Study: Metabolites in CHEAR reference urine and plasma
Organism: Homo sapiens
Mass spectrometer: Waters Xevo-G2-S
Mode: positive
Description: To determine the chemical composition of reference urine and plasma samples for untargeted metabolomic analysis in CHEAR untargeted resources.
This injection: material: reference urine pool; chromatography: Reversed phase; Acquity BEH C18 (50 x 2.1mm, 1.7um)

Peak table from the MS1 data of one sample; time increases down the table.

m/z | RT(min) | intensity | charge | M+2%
96.963 | 2.46 | 1.5e2 | - | -
349.185 | 2.47 | 2.6e2 | - | -
253.071 | 2.49 | 4.9e2 | - | -
98.983 | 2.49 | 4.0e2 | - | -
557.301 | 2.51 | 1.8e2 | - | -
237.052 | 2.51 | 1.7e2 | - | -
286.880 | 2.53 | 4.3e2 | - | -
171.992 | 2.53 | 1.9e2 | - | -
557.283 | 2.55 | 3.1e2 | - | -
159.962 | 2.55 | 2.7e2 | - | -
355.850 | 2.55 | 2.5e2 | - | -
312.011 | 2.55 | 2.1e2 | - | -
239.153 | 2.55 | 1.6e2 | - | -
194.115 | 2.56 | 3.1e2 | - | -
274.030 | 2.58 | 4.6e2 | - | -
102.036 | 2.58 | 3.0e2 | - | -
84.044 | 2.58 | 2.8e2 | - | -
335.083 | 2.58 | 2.0e2 | - | -
296.028 | 2.58 | 1.8e2 | - | -
111.021 | 2.60 | 4.2e2 | - | -
172.549 | 2.60 | 3.4e2 | - | -
147.073 | 2.60 | 3.2e2 | - | -
681.107 | 2.60 | 2.5e2 | - | -
91.055 | 2.61 | 3.8e2 | - | -
222.117 | 2.61 | 2.7e2 | - | -
125.990 | 2.63 | 4.0e2 | - | -
557.273 | 2.63 | 3.3e2 | - | -
224.133 | 2.63 | 2.9e2 | - | -
222.108 | 2.63 | 2.3e2 | - | -
114.067 | 2.65 | 2.7e2 | - | -
279.103 | 2.65 | 2.5e2 | - | -
258.900 | 2.65 | 2.0e2 | - | -
130.962 | 2.66 | 4.6e2 | - | -
219.986 | 2.66 | 4.0e2 | - | -
186.019 | 2.66 | 2.2e2 | - | -
224.119 | 2.68 | 2.6e2 | - | -
156.962 | 2.68 | 2.3e2 | - | -
187.961 | 2.68 | 2.2e2 | - | -
217.105 | 2.68 | 1.7e2 | - | -
186.984 | 2.70 | 3.6e2 | - | -
287.882 | 2.70 | 3.3e2 | - | -
172.985 | 2.70 | 2.3e2 | - | -
102.037 | 2.72 | 4.2e2 | - | -
253.075 | 2.72 | 3.7e2 | - | -
257.921 | 2.72 | 2.7e2 | - | -
306.888 | 2.73 | 3.5e2 | - | -
243.128 | 2.73 | 2.8e2 | - | -
255.943 | 2.73 | 2.2e2 | - | -
112.014 | 2.73 | 2.2e2 | - | -
100.509 | 2.73 | 1.7e2 | - | -
220.001 | 2.73 | 1.3e2 | - | -
219.992 | 2.75 | 4.6e2 | - | -
229.142 | 2.75 | 3.9e2 | - | -
171.148 | 2.75 | 2.6e2 | - | -
131.533 | 2.75 | 2.4e2 | - | -
99.511 | 2.75 | 2.0e2 | - | -
275.061 | 2.75 | 1.8e2 | - | -
236.953 | 2.77 | 3.8e2 | - | -
157.999 | 2.77 | 3.2e2 | - | -
293.849 | 2.78 | 2.0e2 | - | -
194.118 | 2.80 | 4.7e2 | - | -
98.986 | 2.80 | 4.0e2 | - | -
257.933 | 2.80 | 2.9e2 | - | -
312.007 | 2.80 | 2.4e2 | - | -
287.873 | 2.80 | 2.3e2 | - | -
130.971 | 2.82 | 4.5e2 | - | -
296.031 | 2.82 | 3.8e2 | - | -
122.548 | 2.82 | 2.9e2 | - | -
144.993 | 2.86 | 2.4e2 | - | -
288.911 | 2.86 | 2.3e2 | - | -
393.195 | 2.86 | 2.1e2 | - | -
118.092 | 2.87 | 3.2e2 | - | -
181.985 | 2.87 | 1.4e2 | - | -
179.016 | 2.89 | 3.1e2 | - | -
158.006 | 2.89 | 2.2e2 | - | -
286.866 | 2.89 | 2.1e2 | - | -
170.096 | 2.89 | 2.1e2 | - | -
251.946 | 2.89 | 1.6e2 | - | -
1111.536 | 2.89 | 1.4e2 | - | -
388.234 | 2.91 | 2.9e2 | - | -
199.983 | 2.91 | 2.2e2 | - | -
149.959 | 2.91 | 2.0e2 | - | -
287.892 | 2.92 | 4.5e2 | - | -
104.109 | 2.92 | 4.4e2 | - | -
303.898 | 2.92 | 3.3e2 | - | -
274.069 | 2.92 | 2.0e2 | - | -
234.946 | 2.92 | 1.7e2 | - | -
296.039 | 2.92 | 1.6e2 | - | -
205.968 | 2.94 | 4.6e2 | - | -
306.893 | 2.94 | 3.7e2 | - | -
279.104 | 2.94 | 2.7e2 | - | -
110.021 | 2.94 | 2.4e2 | - | -
271.952 | 2.94 | 2.3e2 | - | -
200.980 | 2.94 | 2.2e2 | - | -
261.132 | 2.94 | 1.7e2 | - | -
307.921 | 2.94 | 1.6e2 | - | -
172.991 | 2.94 | 1.5e2 | - | -
393.215 | 2.96 | 4.1e2 | - | -
556.248 | 2.96 | 2.6e2 | - | -
209.957 | 2.96 | 2.3e2 | - | -
393.198 | 2.97 | 2.4e2 | - | -
284.907 | 2.99 | 3.3e2 | - | -
224.125 | 2.99 | 2.6e2 | - | -
172.957 | 2.99 | 2.6e2 | - | -
253.064 | 2.99 | 2.4e2 | - | -
292.020 | 2.99 | 2.0e2 | - | -
111.027 | 3.01 | 2.8e2 | - | -
114.063 | 3.01 | 2.2e2 | - | -
363.892 | 3.01 | 2.1e2 | - | -
218.973 | 3.02 | 4.2e2 | - | -
229.135 | 3.02 | 3.1e2 | - | -
344.219 | 3.02 | 3.0e2 | - | -
96.962 | 3.02 | 2.0e2 | - | -
144.989 | 3.04 | 3.6e2 | - | -
118.091 | 3.04 | 3.3e2 | - | -
557.290 | 3.04 | 2.6e2 | - | -
179.012 | 3.04 | 2.5e2 | - | -
557.261 | 3.04 | 2.5e2 | - | -
172.986 | 3.04 | 1.8e2 | - | -
1111.557 | 3.04 | 1.8e2 | - | -
312.000 | 3.06 | 3.8e2 | - | -
138.993 | 3.06 | 3.4e2 | - | -
296.035 | 3.06 | 2.6e2 | - | -
156.972 | 3.06 | 2.6e2 | - | -
102.041 | 3.06 | 2.0e2 | - | -
306.888 | 3.08 | 4.1e2 | - | -
171.996 | 3.08 | 2.7e2 | - | -
135.986 | 3.08 | 2.2e2 | - | -
388.872 | 3.08 | 2.2e2 | - | -
279.081 | 3.09 | 3.0e2 | - | -
274.009 | 3.09 | 2.1e2 | - | -
245.150 | 3.11 | 3.1e2 | - | -
236.958 | 3.11 | 2.7e2 | - | -
171.155 | 3.11 | 2.6e2 | - | -
257.921 | 3.11 | 2.1e2 | - | -
121.032 | 3.11 | 1.4e2 | - | -
279.093 | 3.13 | 4.2e2 | - | -
355.852 | 3.13 | 3.1e2 | - | -
111.523 | 3.13 | 2.0e2 | - | -
407.188 | 3.15 | 3.1e2 | - | -
200.976 | 3.15 | 2.2e2 | - | -
288.904 | 3.15 | 2.0e2 | - | -
286.877 | 3.16 | 5.1e2 | - | -
171.991 | 3.16 | 2.8e2 | - | -
232.978 | 3.16 | 1.8e2 | - | -
292.027 | 3.16 | 1.6e2 | - | -
158.003 | 3.18 | 4.4e2 | - | -
296.020 | 3.18 | 1.6e2 | - | -
312.864 | 3.18 | 1.3e2 | - | -
229.145 | 3.20 | 4.2e2 | - | -
112.020 | 3.20 | 4.2e2 | - | -
253.079 | 3.20 | 3.7e2 | - | -
238.927 | 3.20 | 3.4e2 | - | -
174.958 | 3.20 | 2.0e2 | - | -
274.065 | 3.22 | 3.6e2 | - | -
98.982 | 3.22 | 2.7e2 | - | -
415.249 | 3.22 | 2.0e2 | - | -
293.857 | 3.22 | 1.8e2 | - | -
388.264 | 3.23 | 4.3e2 | - | -
134.061 | 3.23 | 3.2e2 | - | -
288.923 | 3.23 | 2.9e2 | - | -
210.928 | 3.23 | 2.4e2 | - | -
304.887 | 3.23 | 2.1e2 | - | -
138.993 | 3.25 | 4.5e2 | - | -
229.138 | 3.25 | 3.5e2 | - | -
174.952 | 3.25 | 3.4e2 | - | -
258.882 | 3.25 | 3.2e2 | - | -
333.867 | 3.25 | 2.5e2 | - | -
258.898 | 3.25 | 2.4e2 | - | -
140.990 | 3.25 | 2.3e2 | - | -
104.108 | 3.27 | 2.8e2 | - | -
255.943 | 3.27 | 2.7e2 | - | -
110.019 | 3.27 | 2.3e2 | - | -
266.934 | 3.27 | 2.1e2 | - | -
131.535 | 3.27 | 1.9e2 | - | -
257.930 | 3.27 | 1.7e2 | - | -
200.981 | 3.28 | 3.7e2 | - | -
284.912 | 3.28 | 2.8e2 | - | -
238.945 | 3.28 | 2.5e2 | - | -
141.976 | 3.28 | 2.2e2 | - | -
118.091 | 3.30 | 3.3e2 | - | -
274.068 | 3.30 | 2.5e2 | - | -
98.985 | 3.33 | 3.0e2 | - | -
156.971 | 3.33 | 2.9e2 | - | -
99.513 | 3.33 | 2.3e2 | - | -
494.814 | 3.33 | 1.4e2 | - | -
205.955 | 3.35 | 5.0e2 | - | -
238.919 | 3.35 | 3.2e2 | - | -
274.002 | 3.35 | 2.4e2 | - | -
222.113 | 3.35 | 1.9e2 | - | -
382.897 | 3.35 | 1.3e2 | - | -
135.994 | 3.37 | 4.0e2 | - | -
446.279 | 3.37 | 3.3e2 | - | -
220.000 | 3.37 | 2.3e2 | - | -
331.877 | 3.37 | 1.6e2 | - | -
224.125 | 3.38 | 3.8e2 | - | -
259.027 | 3.38 | 1.9e2 | - | -
253.075 | 3.40 | 3.8e2 | - | -
218.981 | 3.40 | 3.4e2 | - | -
286.871 | 3.40 | 3.0e2 | - | -
238.940 | 3.40 | 2.7e2 | - | -
96.960 | 3.40 | 2.5e2 | - | -
114.063 | 3.40 | 2.5e2 | - | -
177.973 | 3.42 | 3.8e2 | - | -
229.151 | 3.42 | 3.6e2 | - | -
293.852 | 3.42 | 2.9e2 | - | -
181.986 | 3.42 | 2.8e2 | - | -
110.023 | 3.42 | 2.5e2 | - | -
135.987 | 3.42 | 2.0e2 | - | -
257.921 | 3.42 | 1.9e2 | - | -
557.295 | 3.44 | 3.6e2 | - | -
171.996 | 3.44 | 2.2e2 | - | -
392.812 | 3.44 | 2.2e2 | - | -
90.525 | 3.44 | 1.7e2 | - | -
172.962 | 3.46 | 3.6e2 | - | -
194.115 | 3.46 | 3.5e2 | - | -
171.147 | 3.46 | 3.3e2 | - | -
296.031 | 3.46 | 2.8e2 | - | -
290.007 | 3.46 | 2.8e2 | - | -
201.994 | 3.46 | 2.2e2 | - | -
337.108 | 3.46 | 2.1e2 | - | -
218.967 | 3.47 | 2.0e2 | - | -
279.901 | 3.47 | 1.8e2 | - | -
171.987 | 3.47 | 1.8e2 | - | -
292.025 | 3.47 | 1.7e2 | - | -
179.012 | 3.49 | 3.0e2 | - | -
186.015 | 3.49 | 2.0e2 | - | -
158.007 | 3.51 | 2.8e2 | - | -
388.244 | 3.51 | 2.1e2 | - | -
360.184 | 3.51 | 1.8e2 | - | -
305.890 | 3.52 | 3.6e2 | - | -
288.916 | 3.52 | 3.4e2 | - | -
111.523 | 3.52 | 2.6e2 | - | -
536.329 | 3.52 | 1.7e2 | - | -
237.048 | 3.54 | 4.3e2 | - | -
272.193 | 3.54 | 1.6e2 | - | -
278.902 | 3.54 | 1.4e2 | - | -
355.849 | 3.56 | 3.7e2 | - | -
432.278 | 3.56 | 3.7e2 | - | -
497.237 | 3.56 | 3.3e2 | - | -
224.129 | 3.56 | 2.8e2 | - | -
172.954 | 3.56 | 2.7e2 | - | -
199.991 | 3.56 | 2.2e2 | - | -
459.306 | 3.56 | 2.0e2 | - | -
264.930 | 3.56 | 2.0e2 | - | -
259.887 | 3.56 | 1.6e2 | - | -
296.859 | 3.56 | 1.1e2 | - | -
184.996 | 3.58 | 4.5e2 | - | -
279.088 | 3.58 | 4.5e2 | - | -
337.101 | 3.58 | 3.2e2 | - | -
504.312 | 3.58 | 2.3e2 | - | -
432.291 | 3.58 | 2.3e2 | - | -
131.537 | 3.58 | 1.5e2 | - | -
174.955 | 3.59 | 4.8e2 | - | -
96.959 | 3.59 | 2.3e2 | - | -
141.001 | 3.59 | 2.2e2 | - | -
360.177 | 3.59 | 2.0e2 | - | -
184.113 | 3.59 | 1.7e2 | - | -
176.930 | 3.59 | 1.5e2 | - | -
200.980 | 3.61 | 3.5e2 | - | -
110.018 | 3.61 | 2.6e2 | - | -
177.974 | 3.63 | 3.2e2 | - | -
327.979 | 3.63 | 3.2e2 | - | -
104.105 | 3.63 | 3.0e2 | - | -
159.964 | 3.64 | 5.1e2 | - | -
258.887 | 3.64 | 5.0e2 | - | -
1111.547 | 3.64 | 2.8e2 | - | -
138.998 | 3.64 | 2.6e2 | - | -
154.991 | 3.64 | 2.3e2 | - | -
388.244 | 3.64 | 2.1e2 | - | -
278.887 | 3.64 | 1.8e2 | - | -
270.888 | 3.64 | 1.4e2 | - | -
237.982 | 3.64 | 1.3e2 | - | -
1112.589 | 3.64 | 1.2e2 | - | -
194.112 | 3.66 | 3.7e2 | - | -
157.083 | 3.68 | 3.2e2 | - | -
305.899 | 3.68 | 2.3e2 | - | -
322.903 | 3.69 | 4.6e2 | - | -
279.097 | 3.69 | 4.2e2 | - | -
476.297 | 3.69 | 3.5e2 | - | -
200.985 | 3.69 | 3.0e2 | - | -
201.988 | 3.69 | 2.9e2 | - | -
296.032 | 3.69 | 2.8e2 | - | -
199.986 | 3.69 | 2.7e2 | - | -
111.519 | 3.69 | 1.9e2 | - | -
110.022 | 3.69 | 1.4e2 | - | -
303.895 | 3.71 | 4.6e2 | - | -
250.182 | 3.71 | 2.6e2 | - | -
237.047 | 3.71 | 2.5e2 | - | -
266.942 | 3.73 | 2.9e2 | - | -
102.535 | 3.73 | 1.4e2 | - | -
229.144 | 3.75 | 4.3e2 | - | -
187.956 | 3.75 | 3.9e2 | - | -
114.067 | 3.75 | 3.7e2 | - | -
275.888 | 3.75 | 3.7e2 | - | -
255.948 | 3.75 | 3.3e2 | - | -
284.909 | 3.75 | 3.3e2 | - | -
312.889 | 3.75 | 1.2e2 | - | -
151.033 | 3.75 | 1.1e2 | - | -
186.985 | 3.77 | 5.0e2 | - | -
363.901 | 3.77 | 1.7e2 | - | -
355.861 | 3.77 | 1.7e2 | - | -
239.149 | 3.77 | 1.6e2 | - | -
81.520 | 3.77 | 1.4e2 | - | -
548.367 | 3.78 | 4.6e2 | - | -
205.972 | 3.78 | 4.0e2 | - | -
157.171 | 3.78 | 3.9e2 | - | -
156.968 | 3.78 | 2.9e2 | - | -
290.034 | 3.80 | 4.3e2 | - | -
131.536 | 3.80 | 3.6e2 | - | -
172.954 | 3.80 | 3.4e2 | - | -
258.899 | 3.80 | 2.4e2 | - | -
370.830 | 3.80 | 1.8e2 | - | -
131.531 | 3.82 | 3.7e2 | - | -
224.128 | 3.83 | 3.9e2 | - | -
112.011 | 3.83 | 3.1e2 | - | -
331.887 | 3.83 | 2.5e2 | - | -
355.845 | 3.85 | 4.2e2 | - | -
138.984 | 3.85 | 4.0e2 | - | -
135.988 | 3.85 | 3.7e2 | - | -
238.944 | 3.85 | 2.8e2 | - | -
279.906 | 3.85 | 2.1e2 | - | -
287.892 | 3.87 | 5.0e2 | - | -
238.920 | 3.87 | 4.8e2 | - | -
218.983 | 3.87 | 3.5e2 | - | -
159.969 | 3.87 | 2.8e2 | - | -
130.008 | 3.87 | 1.8e2 | - | -
319.915 | 3.87 | 1.4e2 | - | -
156.974 | 3.87 | 1.3e2 | - | -
149.955 | 3.88 | 3.4e2 | - | -
288.926 | 3.88 | 2.5e2 | - | -
171.146 | 3.88 | 2.5e2 | - | -
370.840 | 3.88 | 2.3e2 | - | -
181.986 | 3.88 | 2.2e2 | - | -
156.959 | 3.88 | 1.2e2 | - | -
171.995 | 3.90 | 3.0e2 | - | -
194.125 | 3.90 | 1.8e2 | - | -
432.291 | 3.90 | 1.4e2 | - | -
186.981 | 3.92 | 4.7e2 | - | -
199.989 | 3.92 | 2.6e2 | - | -
388.873 | 3.92 | 2.6e2 | - | -
322.871 | 3.92 | 2.3e2 | - | -
229.154 | 3.92 | 2.1e2 | - | -
274.177 | 3.92 | 1.2e2 | - | -
167.021 | 3.94 | 4.6e2 | - | -
569.325 | 3.94 | 4.5e2 | - | -
288.917 | 3.94 | 3.1e2 | - | -
186.992 | 3.94 | 2.6e2 | - | -
236.931 | 3.95 | 5.0e2 | - | -
140.991 | 3.95 | 3.3e2 | - | -
207.984 | 3.95 | 2.8e2 | - | -
286.869 | 3.95 | 2.7e2 | - | -
261.124 | 3.95 | 2.3e2 | - | -
160.962 | 3.95 | 1.4e2 | - | -
185.113 | 3.97 | 4.6e2 | - | -
266.939 | 3.97 | 3.5e2 | - | -
257.926 | 3.97 | 2.2e2 | - | -
312.871 | 3.97 | 1.9e2 | - | -
296.029 | 3.97 | 1.6e2 | - | -
284.910 | 3.99 | 4.1e2 | - | -
142.989 | 3.99 | 1.9e2 | - | -
159.959 | 4.00 | 4.2e2 | - | -
174.953 | 4.00 | 2.9e2 | - | -
218.973 | 4.00 | 2.4e2 | - | -
513.830 | 4.00 | 1.8e2 | - | -
96.961 | 4.02 | 3.3e2 | - | -
180.989 | 4.02 | 2.6e2 | - | -
389.841 | 4.02 | 2.1e2 | - | -
203.967 | 4.02 | 1.9e2 | - | -
144.099 | 4.02 | 1.8e2 | - | -
122.547 | 4.04 | 4.9e2 | - | -
258.895 | 4.04 | 3.7e2 | - | -
331.882 | 4.04 | 2.3e2 | - | -
234.943 | 4.04 | 1.6e2 | - | -
557.284 | 4.06 | 4.4e2 | - | -
186.013 | 4.06 | 3.5e2 | - | -
144.981 | 4.06 | 3.1e2 | - | -
81.518 | 4.06 | 3.0e2 | - | -
111.539 | 4.06 | 1.7e2 | - | -
177.976 | 4.08 | 4.3e2 | - | -
98.984 | 4.08 | 4.3e2 | - | -
104.107 | 4.08 | 3.8e2 | - | -
287.877 | 4.08 | 3.4e2 | - | -
288.905 | 4.08 | 1.7e2 | - | -
1112.553 | 4.08 | 1.3e2 | - | -
322.878 | 4.09 | 4.7e2 | - | -
186.019 | 4.09 | 3.7e2 | - | -
668.408 | 4.09 | 3.7e2 | - | -
177.955 | 4.09 | 2.0e2 | - | -
237.042 | 4.11 | 4.1e2 | - | -
257.931 | 4.11 | 2.8e2 | - | -
306.878 | 4.11 | 2.6e2 | - | -
98.988 | 4.11 | 2.4e2 | - | -
337.099 | 4.11 | 2.3e2 | - | -
229.159 | 4.11 | 1.2e2 | - | -
246.107 | 4.13 | 4.7e2 | - | -
513.800 | 4.13 | 2.1e2 | - | -
308.882 | 4.13 | 2.1e2 | - | -
356.866 | 4.13 | 1.2e2 | - | -
218.975 | 4.14 | 4.6e2 | - | -
